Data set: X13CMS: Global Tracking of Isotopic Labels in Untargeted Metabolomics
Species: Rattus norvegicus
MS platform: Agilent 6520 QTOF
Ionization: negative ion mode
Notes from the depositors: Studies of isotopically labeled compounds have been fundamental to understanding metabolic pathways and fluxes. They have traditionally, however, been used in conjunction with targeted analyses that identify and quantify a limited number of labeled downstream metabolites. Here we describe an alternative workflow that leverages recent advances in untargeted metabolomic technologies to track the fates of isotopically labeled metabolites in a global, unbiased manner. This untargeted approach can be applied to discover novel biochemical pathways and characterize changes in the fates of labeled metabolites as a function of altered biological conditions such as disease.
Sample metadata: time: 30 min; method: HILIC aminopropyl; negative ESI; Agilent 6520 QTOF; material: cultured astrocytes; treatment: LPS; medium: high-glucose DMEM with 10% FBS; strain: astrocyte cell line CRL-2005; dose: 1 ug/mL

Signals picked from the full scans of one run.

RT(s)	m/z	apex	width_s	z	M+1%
1987	337.057	2.3e4	24	-	-
1988	146.045	1.6e6	23	1	7
1988	331.048	3.7e4	22	1	13
1989	315.076	1.2e5	22	1	15
1989	102.055	6.7e4	22	1	12
1990	128.034	4.3e4	23	1	8
2000	168.026	3.8e4	38	1	7
2008	662.096	5.4e4	18	1	27
2021	167.019	4.4e4	22	-	-
2065	242.077	1.2e5	23	1	9
2066	168.041	5.0e4	24	-	-
2067	244.057	5.9e4	24	1	10
2067	96.970	4.2e4	25	-	-
2106	175.041	1.6e4	260	-	-
2171	306.073	3.6e4	60	-	-
2204	314.116	5.0e4	28	-	-
2206	353.046	2.6e5	39	1	21
2234	295.040	4.8e4	26	-	-
2272	172.956	2.6e4	257	-	-
2290	526.160	4.1e4	27	-	-
2302	318.073	2.9e4	18	1	16
2323	355.070	3.3e4	23	1	22
2324	289.099	3.1e5	21	1	18
2324	333.088	1.3e5	23	1	20
2324	667.183	3.0e4	16	1	39
2328	307.109	1.8e5	21	1	18
2338	161.044	1.1e5	16	1	8
2345	147.028	2.2e4	20	-	-
2355	73.029	2.2e4	28	-	-
2355	139.000	1.6e4	21	-	-
2355	117.018	4.5e5	22	1	5
2355	99.006	1.7e4	52	-	-
2359	133.013	4.3e5	31	1	5
2375	302.530	2.5e4	22	2	25
2376	606.068	1.4e5	22	1	21
2376	628.050	2.2e4	20	1	25
2381	447.058	1.9e4	22	1	18
2383	425.076	1.4e5	25	1	18
2385	115.003	2.9e4	47	-	-
2386	110.984	3.0e4	24	-	-
2387	78.959	1.9e4	26	-	-
2389	265.040	2.6e4	25	-	-
2396	565.042	2.0e4	29	1	21
2397	571.062	4.3e4	29	1	13
2398	523.042	2.2e4	25	1	22
2409	96.960	6.2e5	25	-	-
2409	194.926	2.6e5	23	1	2
2409	216.908	3.6e4	20	-	-
2409	98.957	2.9e4	25	-	-
2410	79.957	2.7e4	27	-	-
2420	174.937	2.5e4	13	-	-
2425	88.987	4.6e4	6	-	-
2426	133.013	4.8e4	14	1	5
2426	145.013	4.7e4	18	-	-
2440	346.052	2.8e4	22	1	14
2449	194.905	2.2e4	53	-	-
2458	165.018	4.0e4	23	-	-
2468	172.956	3.0e4	57	-	-
2476	216.979	5.4e4	29	1	10
2491	96.969	3.3e5	38	1	0
2492	194.944	9.8e4	27	-	-
2492	78.959	9.1e4	38	-	-
2492	174.945	5.8e4	51	-	-
2492	176.936	2.8e4	27	-	-
2492	292.921	1.7e4	21	-	-
2493	216.926	1.8e4	38	-	-
2542	633.120	2.7e4	35	1	28
2543	611.139	2.0e5	31	1	26
2543	305.065	5.0e4	28	2	28
2554	194.905	2.9e4	63	-	-
2677	60.018	2.0e4	1206	-	-
2680	76.970	3.6e4	205	-	-
2682	172.956	4.9e4	154	-	-
2695	59.014	8.0e5	1214	-	-
2695	94.980	1.6e5	207	-	-
